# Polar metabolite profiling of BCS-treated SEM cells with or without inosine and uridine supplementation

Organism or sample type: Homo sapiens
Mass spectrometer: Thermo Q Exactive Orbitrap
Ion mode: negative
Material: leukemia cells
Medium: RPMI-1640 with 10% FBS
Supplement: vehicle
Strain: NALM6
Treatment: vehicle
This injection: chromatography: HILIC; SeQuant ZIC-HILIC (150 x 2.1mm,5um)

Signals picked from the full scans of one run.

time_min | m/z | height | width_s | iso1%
9.30 | 443.014 | 1.5e6 | 22 | 20
9.30 | 441.050 | 1.2e6 | 22 | 20
9.30 | 617.032 | 9.2e5 | 16 | 25
9.30 | 112.014 | 8.7e5 | 29 | -
9.30 | 361.039 | 4.4e5 | 16 | -
9.30 | 505.031 | 2.8e5 | 22 | -
9.30 | 101.027 | 1.6e5 | 19 | -
9.30 | 386.054 | 1.6e5 | 10 | -
9.32 | 217.016 | 9.2e5 | 31 | -
9.32 | 520.990 | 5.6e5 | 20 | -
9.32 | 441.069 | 5.3e5 | 43 | -
9.32 | 557.080 | 3.2e5 | 28 | -
9.32 | 619.083 | 2.9e5 | 15 | -
9.32 | 426.069 | 2.9e5 | 35 | -
9.32 | 430.061 | 2.8e5 | 15 | -
9.32 | 113.006 | 1.9e5 | 22 | -
9.32 | 421.039 | 1.7e5 | 15 | -
9.32 | 408.824 | 1.5e5 | 8 | -
9.32 | 439.013 | 1.4e5 | 13 | -
9.32 | 212.038 | 1.3e5 | 8 | -
9.32 | 283.067 | 1.1e5 | 8 | -
9.34 | 129.026 | 7.5e5 | 23 | -
9.34 | 147.037 | 7.4e5 | 21 | -
9.34 | 147.026 | 6.5e5 | 14 | -
9.34 | 635.042 | 4.6e5 | 17 | -
9.34 | 88.004 | 3.1e5 | 66 | -
9.34 | 584.125 | 1.9e5 | 12 | -
9.34 | 116.984 | 1.7e5 | 31 | -
9.34 | 114.021 | 1.7e5 | 45 | -
9.34 | 233.031 | 1.7e5 | 10 | -
9.34 | 190.992 | 1.3e5 | 10 | -
9.34 | 343.018 | 1.1e5 | 10 | -
9.36 | 149.035 | 1.2e6 | 23 | -
9.36 | 152.982 | 1.1e6 | 32 | -
9.36 | 147.036 | 6.1e5 | 25 | -
9.36 | 129.025 | 5.6e5 | 18 | -
9.36 | 342.076 | 5.0e5 | 28 | -
9.36 | 208.047 | 3.6e5 | 23 | -
9.36 | 600.023 | 3.2e5 | 12 | -
9.36 | 249.025 | 2.0e5 | 23 | -
9.36 | 422.003 | 2.0e5 | 27 | -
9.36 | 167.046 | 1.9e5 | 29 | -
9.36 | 317.049 | 1.6e5 | 18 | -
9.36 | 279.947 | 1.4e5 | 15 | -
9.38 | 191.010 | 4.7e5 | 37 | -
9.38 | 147.080 | 2.9e5 | 27 | -
9.38 | 191.093 | 2.8e5 | 14 | -
9.38 | 129.060 | 2.2e5 | 17 | -
9.38 | 122.992 | 2.2e5 | 48 | -
9.40 | 502.980 | 6.2e5 | 20 | -
9.40 | 209.021 | 5.2e5 | 25 | -
9.40 | 615.016 | 4.2e5 | 9 | -
9.40 | 440.073 | 2.0e5 | 10 | -
9.40 | 96.977 | 1.9e5 | 44 | -
9.40 | 87.031 | 1.4e5 | 10 | -
9.40 | 469.083 | 1.2e5 | 12 | -
9.42 | 382.052 | 2.0e5 | 21 | -
9.42 | 131.027 | 1.7e5 | 30 | -
9.42 | 212.998 | 1.6e5 | 23 | -
9.42 | 94.030 | 1.4e5 | 23 | -
9.44 | 399.042 | 1.3e6 | 16 | -
9.44 | 119.000 | 3.1e5 | 23 | -
9.44 | 213.002 | 2.9e5 | 32 | -
9.44 | 439.034 | 2.7e5 | 8 | -
9.44 | 281.052 | 2.2e5 | 8 | -
9.44 | 153.021 | 1.9e5 | 31 | -
9.44 | 372.003 | 1.8e5 | 16 | -
9.44 | 368.966 | 1.4e5 | 7 | -
9.46 | 417.052 | 1.2e6 | 15 | 17
9.46 | 440.998 | 9.1e5 | 16 | -
9.46 | 189.022 | 4.3e5 | 20 | -
9.46 | 72.993 | 3.5e5 | 24 | -
9.46 | 437.019 | 3.3e5 | 14 | -
9.46 | 518.975 | 2.6e5 | 15 | -
9.46 | 633.027 | 2.5e5 | 10 | -
9.46 | 459.009 | 1.9e5 | 10 | -
9.46 | 549.093 | 1.7e5 | 6 | -
9.46 | 232.015 | 1.4e5 | 22 | -
9.48 | 415.037 | 1.2e6 | 13 | -
9.48 | 233.011 | 4.8e5 | 20 | -
9.48 | 421.024 | 4.8e5 | 14 | -
9.48 | 504.009 | 2.8e5 | 14 | -
9.48 | 422.987 | 2.5e5 | 13 | -
9.48 | 397.043 | 2.2e5 | 16 | -
9.48 | 219.052 | 1.5e5 | 20 | -
9.48 | 233.030 | 1.4e5 | 17 | -
9.48 | 118.024 | 1.3e5 | 14 | -
9.48 | 168.013 | 1.3e5 | 21 | -
9.48 | 522.091 | 9.1e4 | 9 | -
9.48 | 189.041 | 8.9e4 | 9 | -
9.50 | 364.041 | 1.8e5 | 36 | -
9.50 | 259.977 | 1.6e5 | 27 | -
9.50 | 291.036 | 1.4e5 | 41 | -
9.50 | 456.993 | 1.3e5 | 12 | -
9.50 | 132.032 | 1.0e5 | 8 | -
9.50 | 156.014 | 9.8e4 | 29 | -
9.52 | 245.972 | 1.4e6 | 26 | -
9.52 | 601.070 | 9.8e5 | 5 | -
9.52 | 583.060 | 5.0e5 | 5 | -
9.52 | 602.987 | 2.8e5 | 12 | 37
9.52 | 383.065 | 2.4e5 | 9 | -
9.52 | 229.012 | 2.3e5 | 23 | -
9.52 | 455.084 | 2.0e5 | 10 | -
9.52 | 223.025 | 2.0e5 | 24 | -
9.52 | 86.025 | 1.8e5 | 92 | -
9.52 | 427.024 | 1.8e5 | 6 | -
9.52 | 319.048 | 1.7e5 | 6 | -
9.52 | 201.022 | 1.6e5 | 35 | -
9.52 | 410.960 | 1.5e5 | 38 | -
9.52 | 184.026 | 1.3e5 | 13 | -
9.52 | 278.998 | 9.8e4 | 15 | -
9.52 | 188.021 | 8.8e4 | 8 | -
9.54 | 191.013 | 3.8e5 | 9 | -
9.54 | 205.000 | 3.2e5 | 43 | -
9.54 | 119.000 | 2.8e5 | 16 | -
9.54 | 263.041 | 2.5e5 | 29 | -
9.54 | 442.001 | 1.6e5 | 15 | -
9.54 | 453.993 | 1.6e5 | 8 | -
9.54 | 304.982 | 1.6e5 | 20 | -
9.54 | 513.090 | 1.3e5 | 28 | -
9.54 | 261.109 | 1.2e5 | 7 | -
9.54 | 365.009 | 1.1e5 | 13 | -
9.54 | 190.952 | 1.0e5 | 16 | -
9.54 | 336.327 | 9.8e4 | 30 | -
9.55 | 285.025 | 1.9e5 | 12 | -
9.55 | 313.004 | 1.4e5 | 27 | -
9.55 | 175.086 | 1.2e5 | 15 | -
9.55 | 153.993 | 7.1e4 | 7 | -
9.57 | 201.005 | 1.4e6 | 21 | -
9.57 | 276.987 | 1.3e5 | 29 | -
9.57 | 197.978 | 1.3e5 | 10 | -
9.57 | 148.995 | 1.1e5 | 24 | -
9.59 | 96.970 | 1.7e6 | 8 | -
9.59 | 469.061 | 1.4e5 | 16 | -
9.59 | 205.036 | 1.1e5 | 15 | -
9.59 | 101.005 | 9.2e4 | 10 | -
9.59 | 379.965 | 9.0e4 | 24 | -
9.59 | 129.057 | 8.5e4 | 5 | -
9.59 | 431.083 | 8.5e4 | 22 | -
9.59 | 145.052 | 7.7e4 | 6 | -
9.61 | 88.988 | 4.3e5 | 42 | -
9.61 | 171.989 | 1.2e5 | 12 | -
9.61 | 162.021 | 1.1e5 | 6 | -
9.61 | 191.034 | 8.9e4 | 8 | -
9.63 | 116.037 | 2.2e5 | 51 | -
9.63 | 202.008 | 1.6e5 | 14 | -
9.63 | 405.048 | 1.2e5 | 9 | -
9.63 | 260.992 | 1.1e5 | 7 | -
9.63 | 406.043 | 1.1e5 | 27 | -
9.63 | 123.903 | 9.7e4 | 22 | -
9.65 | 323.062 | 1.4e6 | 36 | -
9.65 | 259.022 | 8.3e5 | 26 | -
9.65 | 238.979 | 1.8e5 | 36 | -
9.65 | 91.022 | 1.6e5 | 33 | -
9.65 | 579.963 | 1.4e5 | 30 | -
9.65 | 334.046 | 1.3e5 | 26 | -
9.65 | 151.995 | 1.1e5 | 27 | -
9.67 | 100.040 | 5.8e5 | 43 | -
9.67 | 288.996 | 2.4e5 | 24 | -
9.67 | 100.987 | 1.4e5 | 60 | -
9.67 | 359.026 | 1.3e5 | 30 | -
9.67 | 185.113 | 1.0e5 | 8 | -
9.67 | 422.075 | 8.8e4 | 13 | -
9.67 | 383.065 | 8.4e4 | 12 | -
9.67 | 92.027 | 8.4e4 | 8 | -
9.67 | 124.042 | 7.1e4 | 12 | -
9.69 | 71.014 | 8.8e5 | 5 | -
9.69 | 194.998 | 2.9e5 | 13 | -
9.69 | 78.959 | 2.8e5 | 13 | -
9.69 | 174.964 | 1.1e5 | 17 | -
9.69 | 425.094 | 1.1e5 | 21 | -
9.69 | 219.176 | 8.2e4 | 12 | -
9.71 | 407.083 | 2.5e5 | 28 | -
9.71 | 326.974 | 1.2e5 | 17 | -
9.71 | 199.026 | 7.6e4 | 6 | -
9.71 | 95.014 | 7.3e4 | 9 | -
9.71 | 134.026 | 6.1e4 | 6 | -
9.73 | 369.031 | 3.6e5 | 15 | -
9.73 | 489.993 | 1.5e5 | 15 | -
9.73 | 147.037 | 1.5e5 | 9 | -
9.73 | 436.080 | 1.1e5 | 14 | -
9.73 | 203.020 | 1.0e5 | 27 | -
9.73 | 459.078 | 9.4e4 | 8 | -
9.75 | 71.014 | 9.2e5 | 6 | -
9.75 | 337.041 | 8.3e5 | 19 | 20
9.75 | 366.998 | 1.9e5 | 12 | -
9.75 | 866.129 | 1.5e5 | 15 | -
9.75 | 175.037 | 1.4e5 | 15 | -
9.75 | 325.041 | 1.1e5 | 15 | -
9.77 | 394.031 | 1.4e6 | 15 | -
9.77 | 155.000 | 9.8e5 | 77 | -
9.77 | 276.025 | 3.1e5 | 10 | -
9.77 | 437.074 | 1.6e5 | 15 | -
9.77 | 281.051 | 1.2e5 | 21 | -
9.77 | 178.008 | 1.1e5 | 15 | -
9.77 | 492.941 | 1.1e5 | 20 | -
9.77 | 442.073 | 1.0e5 | 8 | -
9.77 | 367.069 | 9.0e4 | 16 | -
9.79 | 309.046 | 6.1e5 | 10 | -
9.79 | 316.036 | 3.1e5 | 13 | -
